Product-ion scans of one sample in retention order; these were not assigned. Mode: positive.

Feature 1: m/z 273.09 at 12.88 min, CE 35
#mz  norm. int.
111.02  34.7
155.17  7.6
157.22  19.3
174.29  18.1
175.15  9.0
185.05  98.0
187.11  14.2
197.16  10.1
198.18  10.4
199.23  13.3
201.06  10.9
206.49  10.1
212.20  8.4
213.14  9.2
214.31  18.2
215.27  9.8
216.30  9.3
225.14  7.4
227.04  93.7
227.83  23.6
229.21  34.5
230.18  10.3
231.35  30.6
232.14  20.9
242.85  21.1
244.33  8.7
245.04  30.6
249.80  13.1
254.09  26.5
255.17  100.0
256.17  17.2
257.22  10.7
259.21  9.3
263.45  16.9
264.25  20.2
273.21  10.1

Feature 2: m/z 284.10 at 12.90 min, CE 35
#mz  norm. int.
152.06  100.0
266.72  4.5

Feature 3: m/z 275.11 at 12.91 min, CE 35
#mz  norm. int.
112.88  13.8
129.14  3.2
131.17  7.7
143.89  4.8
154.54  3.8
173.17  9.9
185.07  13.9
186.14  5.2
196.16  30.2
197.21  8.2
199.09  17.3
211.32  6.4
215.11  15.6
217.12  3.4
222.22  3.5
227.07  13.5
228.37  3.3
229.25  15.3
230.22  3.5
231.15  5.9
232.22  4.1
233.24  5.1
239.20  4.9
243.24  7.2
245.51  7.2
246.67  8.6
251.94  5.0
256.40  12.7
257.17  100.0
258.21  10.9
259.22  4.9
260.20  7.5
261.08  6.5
265.36  4.4
266.19  4.6
275.29  5.6

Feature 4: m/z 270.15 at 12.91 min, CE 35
#mz  norm. int.
155.04  7.1
252.38  15.9
252.98  100.0

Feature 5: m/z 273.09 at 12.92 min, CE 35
#mz  norm. int.
110.99  17.4
140.07  4.3
146.26  3.6
155.11  4.3
157.16  4.3
170.90  3.7
174.22  7.8
182.30  3.5
185.04  28.6
187.08  5.9
191.21  10.1
199.18  3.5
206.17  7.7
212.23  18.7
213.22  5.2
214.21  4.5
227.19  100.0
228.14  6.3
229.17  10.5
230.40  6.4
231.38  8.0
232.09  8.4
236.17  3.7
242.88  4.2
244.34  7.2
245.12  18.7
249.94  4.4
254.33  8.5
255.15  38.0
256.29  7.5
258.38  4.0
259.19  4.7
263.50  9.9
264.23  11.8
266.41  3.4
273.22  3.5

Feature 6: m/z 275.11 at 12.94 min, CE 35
#mz  norm. int.
113.08  10.2
128.91  3.6
131.10  5.0
173.03  6.7
185.06  27.9
187.00  8.3
195.00  3.1
196.26  22.8
197.22  6.2
199.10  11.0
201.19  4.5
211.17  4.3
213.24  5.1
215.15  11.0
217.16  3.8
226.83  11.2
229.09  20.2
230.25  3.9
231.29  10.4
232.19  3.3
233.18  6.6
234.18  4.1
239.26  5.3
243.14  11.7
245.44  5.1
246.20  5.9
247.20  10.8
252.21  9.2
257.04  100.0
258.21  7.8
260.26  6.2
261.16  4.1
266.12  18.0
275.13  6.9

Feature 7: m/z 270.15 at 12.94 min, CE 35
#mz  norm. int.
155.02  5.6
252.92  100.0

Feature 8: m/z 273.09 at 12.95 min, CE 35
#mz  norm. int.
111.05  20.8
140.15  4.8
140.96  3.5
157.21  4.5
171.05  6.6
174.35  6.1
175.16  6.8
185.15  28.6
187.10  5.5
191.25  10.1
206.32  15.2
209.21  3.5
212.07  14.2
213.13  9.3
214.23  4.6
215.36  5.4
216.28  3.7
217.26  5.0
218.10  4.3
227.23  100.0
228.30  7.9
229.22  9.5
230.11  3.5
231.20  7.6
232.14  9.8
236.47  5.3
241.24  5.2
242.44  4.7
245.17  14.9
254.37  9.9
255.22  34.6
256.11  7.1
259.30  4.5
263.64  12.7
264.31  11.4
267.09  3.6

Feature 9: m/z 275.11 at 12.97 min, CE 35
#mz  norm. int.
113.12  7.8
129.16  3.8
131.22  11.7
172.29  3.2
173.21  12.4
175.25  3.3
185.13  17.9
196.26  24.3
197.27  9.4
199.08  5.2
210.47  5.6
211.27  3.4
213.21  6.4
215.19  4.5
226.49  3.3
229.21  8.5
230.61  3.5
232.49  4.9
233.27  3.4
233.98  3.8
239.32  4.5
243.23  9.9
246.23  5.2
247.29  3.1
257.10  100.0
258.27  8.3
259.16  4.1
261.29  6.0
265.57  5.1
266.25  3.5

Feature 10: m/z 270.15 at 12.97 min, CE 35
#mz  norm. int.
155.04  8.0
226.19  3.6
252.40  22.0
253.05  100.0
255.29  3.3

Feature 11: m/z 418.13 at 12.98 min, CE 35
#mz  norm. int.
134.14  8.1
152.16  17.1
170.18  31.9
332.22  27.2
338.22  7.9
356.33  43.6
374.26  96.7
400.19  100.0

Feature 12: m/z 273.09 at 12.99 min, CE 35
#mz  norm. int.
111.13  29.5
113.07  7.8
140.02  10.0
141.10  13.9
157.24  11.0
158.14  7.7
174.19  12.0
175.22  23.3
185.03  65.5
187.23  8.7
199.38  7.5
200.98  11.6
203.14  7.9
214.15  12.4
215.34  10.3
216.19  7.1
217.19  9.4
227.23  79.7
228.29  21.1
229.34  15.2
230.39  7.2
231.23  13.8
232.07  23.0
237.13  9.9
243.28  15.0
244.25  6.7
245.23  26.9
250.16  11.2
254.45  17.4
255.15  100.0
256.04  13.1
258.14  22.9
259.22  15.0
263.56  10.2
264.24  22.6
273.34  13.3

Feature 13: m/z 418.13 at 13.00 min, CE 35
#mz  norm. int.
134.06  6.7
152.06  18.0
170.01  30.4
332.27  28.7
338.17  8.5
356.21  45.4
374.24  100.0
400.16  79.5

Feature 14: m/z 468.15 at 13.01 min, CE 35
#mz  norm. int.
144.00  18.4
306.21  100.0

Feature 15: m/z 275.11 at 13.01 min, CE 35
#mz  norm. int.
112.96  5.8
114.14  3.8
131.10  31.0
156.04  4.8
173.12  19.3
185.20  7.0
196.07  27.9
197.19  7.8
199.00  7.2
203.11  3.5
213.18  19.4
215.00  9.9
216.20  4.7
224.94  3.4
225.99  3.0
227.17  4.9
229.16  8.3
230.13  3.6
233.17  3.2
234.04  3.7
239.11  4.0
240.33  6.0
243.20  16.3
245.27  5.1
257.03  100.0
258.11  6.3
259.23  7.4
260.33  6.5
261.30  3.2
265.87  10.4
275.12  3.4

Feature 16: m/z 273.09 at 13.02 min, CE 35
#mz  norm. int.
111.03  11.7
112.04  11.9
140.09  34.7
141.06  19.3
157.13  11.2
158.01  8.4
174.36  15.0
175.06  9.2
183.30  8.5
184.15  6.5
185.19  79.2
187.14  7.1
199.09  7.9
213.02  13.5
214.24  17.8
227.21  66.4
228.57  7.4
229.28  13.6
230.19  7.6
231.29  12.6
232.02  25.0
237.15  9.7
242.02  9.3
243.16  11.6
244.21  6.2
245.09  30.0
251.03  8.5
251.69  6.9
254.12  16.5
255.10  100.0
256.13  23.7
257.50  17.7
258.25  9.7
259.32  17.7
264.10  32.0
264.84  10.9

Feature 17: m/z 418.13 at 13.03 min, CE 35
#mz  norm. int.
134.13  5.7
136.15  3.1
152.11  19.3
170.12  27.3
332.22  32.0
333.36  4.4
338.23  7.0
356.19  45.0
357.20  9.5
374.26  100.0
375.27  16.0
400.21  64.1
401.27  16.5

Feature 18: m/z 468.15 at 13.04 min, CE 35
#mz  norm. int.
144.04  18.3
306.16  100.0

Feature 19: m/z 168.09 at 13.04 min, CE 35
#mz  norm. int.
126.04  62.4
127.01  3.1
150.26  4.3
151.07  100.0

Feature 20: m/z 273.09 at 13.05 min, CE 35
#mz  norm. int.
110.97  11.9
112.14  23.1
113.14  8.2
139.98  56.8
141.02  41.1
155.03  9.5
157.23  19.9
174.32  13.1
185.11  100.0
187.40  8.5
199.08  8.9
200.74  8.9
212.31  8.4
214.19  26.5
215.21  15.8
216.30  12.4
227.16  67.0
228.11  18.5
229.19  12.0
230.23  10.7
231.40  12.8
232.13  19.5
235.05  9.7
237.01  23.6
245.11  20.3
249.85  17.2
252.42  7.7
254.24  25.0
255.14  96.7
256.16  27.6
257.09  10.8
258.18  13.8
259.34  13.8
260.96  10.0
264.00  34.9
264.85  7.8

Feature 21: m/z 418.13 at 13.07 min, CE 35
#mz  norm. int.
134.07  6.7
152.06  14.4
170.12  24.9
332.18  30.2
338.29  8.5
356.23  42.7
374.28  100.0
400.18  58.7

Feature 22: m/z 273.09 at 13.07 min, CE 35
#mz  norm. int.
111.09  10.3
112.07  23.2
113.12  11.7
139.99  82.5
141.07  45.4
157.25  8.6
174.34  10.6
175.23  8.8
185.08  96.6
187.19  23.0
212.40  11.3
215.34  10.4
216.32  11.1
217.26  8.7
226.60  14.1
227.25  50.9
228.30  19.5
229.15  15.4
230.21  13.9
231.15  14.1
231.99  33.4
236.96  15.3
241.26  8.7
243.16  11.2
245.08  32.1
253.16  8.7
254.32  58.1
255.14  100.0
256.10  28.7
257.34  9.1
258.33  23.0
261.36  10.0
263.48  14.5
264.12  30.9
264.85  20.3
273.06  14.1

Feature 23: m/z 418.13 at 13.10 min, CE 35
#mz  norm. int.
134.14  5.5
152.14  13.2
170.11  21.8
332.24  28.2
338.32  7.8
356.22  41.9
374.24  100.0
400.18  58.7

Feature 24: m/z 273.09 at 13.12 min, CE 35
#mz  norm. int.
111.05  5.6
112.00  26.3
113.01  10.5
140.00  100.0
141.12  33.4
157.25  6.9
174.26  5.9
185.11  45.1
187.10  12.3
191.09  5.5
201.27  7.3
212.25  11.7
213.19  11.8
214.26  8.8
215.33  10.9
227.10  49.4
228.11  15.4
229.05  13.9
230.27  12.6
231.26  13.7
232.12  18.8
237.21  14.0
241.15  5.9
243.12  8.6
244.04  10.6
245.19  18.5
249.56  12.3
254.15  21.8
255.13  76.4
256.20  17.4
257.27  8.0
258.24  5.7
259.31  10.2
263.47  14.6
264.24  16.8
272.92  8.7

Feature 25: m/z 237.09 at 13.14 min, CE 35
#mz  norm. int.
146.10  100.0
219.04  7.1

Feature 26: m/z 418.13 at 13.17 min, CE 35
#mz  norm. int.
134.05  5.9
152.06  13.4
170.06  25.6
332.24  30.0
338.27  8.6
356.25  42.2
374.26  100.0
400.21  59.8

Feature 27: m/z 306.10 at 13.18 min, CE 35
#mz  norm. int.
144.07  100.0

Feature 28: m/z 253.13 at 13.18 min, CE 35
#mz  norm. int.
72.97  4.4
84.93  7.2
90.97  8.5
96.95  3.1
127.02  12.4
145.05  40.2
162.98  100.0
168.39  3.1
169.19  8.7
189.06  3.4
193.07  15.3
195.21  7.3
197.22  5.7
199.12  31.5
207.16  9.9
208.17  3.1
209.14  4.3
210.21  6.4
211.17  12.8
212.17  3.6
217.00  22.4
221.12  3.1
223.14  5.1
224.30  7.4
225.26  9.1
230.48  4.7
232.83  3.5
235.07  57.8
236.18  9.2
243.99  14.2

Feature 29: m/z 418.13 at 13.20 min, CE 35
#mz  norm. int.
134.06  5.4
152.13  13.4
170.04  23.4
332.26  28.9
338.31  8.0
356.33  39.7
374.32  100.0
400.22  52.0

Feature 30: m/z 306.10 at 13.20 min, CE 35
#mz  norm. int.
144.04  100.0

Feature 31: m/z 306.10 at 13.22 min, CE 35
#mz  norm. int.
144.07  100.0
145.08  7.9

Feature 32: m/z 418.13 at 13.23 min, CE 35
#mz  norm. int.
134.15  5.4
152.17  13.9
170.07  25.5
332.32  32.6
338.24  9.1
356.30  42.6
374.24  100.0
400.20  59.5

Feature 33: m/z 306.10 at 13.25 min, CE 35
#mz  norm. int.
144.09  100.0
145.05  8.0

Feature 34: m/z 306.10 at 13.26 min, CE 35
#mz  norm. int.
144.07  81.0
145.05  100.0
164.06  4.3

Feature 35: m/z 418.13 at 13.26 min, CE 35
#mz  norm. int.
134.11  5.7
152.12  13.1
170.09  24.6
332.24  31.2
338.23  8.3
356.23  42.2
372.08  3.0
374.23  100.0
400.26  58.9

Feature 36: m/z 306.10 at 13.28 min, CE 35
#mz  norm. int.
144.01  100.0
145.03  7.6

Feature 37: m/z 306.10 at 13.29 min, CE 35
#mz  norm. int.
144.07  88.3
145.08  100.0
164.15  5.2

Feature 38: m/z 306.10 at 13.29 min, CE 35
#mz  norm. int.
144.06  26.3
145.12  15.8
146.08  100.0

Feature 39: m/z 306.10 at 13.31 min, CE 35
#mz  norm. int.
144.04  100.0
145.03  7.2

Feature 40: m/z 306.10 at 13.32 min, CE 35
#mz  norm. int.
144.05  93.6
145.02  100.0
164.01  5.3

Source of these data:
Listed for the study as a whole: Medicago truncatula, blank sample
Instrument: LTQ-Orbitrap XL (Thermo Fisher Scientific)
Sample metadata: organism: Medicago truncatula; treatment: 34S-labeled; tissue: shoot
Dataset: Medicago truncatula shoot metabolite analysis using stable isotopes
